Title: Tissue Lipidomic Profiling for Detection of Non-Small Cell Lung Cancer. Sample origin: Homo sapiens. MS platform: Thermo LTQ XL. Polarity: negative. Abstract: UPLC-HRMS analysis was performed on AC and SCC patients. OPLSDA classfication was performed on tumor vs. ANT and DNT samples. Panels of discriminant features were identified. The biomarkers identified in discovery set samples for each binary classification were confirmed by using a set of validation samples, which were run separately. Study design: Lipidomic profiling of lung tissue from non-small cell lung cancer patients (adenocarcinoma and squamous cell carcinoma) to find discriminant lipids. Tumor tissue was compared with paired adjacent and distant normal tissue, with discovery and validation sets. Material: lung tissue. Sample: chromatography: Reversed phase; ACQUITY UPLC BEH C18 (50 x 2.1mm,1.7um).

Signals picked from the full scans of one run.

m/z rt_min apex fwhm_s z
150.9900 7.31 4.1e4 18 -
136.9977 7.33 2.0e5 14 -
209.0092 7.33 7.0e4 10 -
148.0137 7.33 6.7e4 41 -
367.2632 7.35 8.4e4 18 -
151.9973 7.35 8.1e4 17 -
126.9034 7.35 6.6e4 28 -
134.8638 7.35 5.4e4 20 -
180.6293 7.37 2.2e5 20 -
884.5316 7.37 1.1e5 10 -
180.8800 7.37 1.1e5 17 -
229.0242 7.37 9.4e4 25 -
180.0300 7.37 8.4e4 20 -
158.9740 7.37 5.8e4 10 -
163.0135 7.37 4.6e4 9 -
225.0604 7.39 6.8e4 17 -
152.0086 7.39 5.5e4 31 -
722.4452 7.41 4.0e5 20 1
179.0084 7.41 1.0e5 90 -
147.0013 7.41 7.6e4 18 -
159.0297 7.41 7.0e4 27 -
842.5544 7.41 6.8e4 12 -
249.9772 7.41 6.1e4 15 -
158.0807 7.41 5.7e4 17 -
790.4990 7.43 1.8e5 18 1
768.5472 7.43 1.7e5 13 -
119.0064 7.43 1.1e5 24 -
723.0482 7.43 7.0e4 9 -
145.6281 7.43 5.1e4 7 -
536.5027 7.47 5.5e5 10 1
912.5677 7.47 4.3e5 20 -
187.1331 7.47 8.8e4 22 -
228.0153 7.47 6.6e4 12 -
133.9979 7.49 5.2e5 14 -
132.0187 7.49 1.0e5 97 -
672.4956 7.51 2.7e5 25 1
747.5699 7.51 1.6e5 5 -
255.2323 7.51 8.7e4 7 -
188.0199 7.51 8.3e4 30 -
182.0175 7.51 5.6e4 9 -
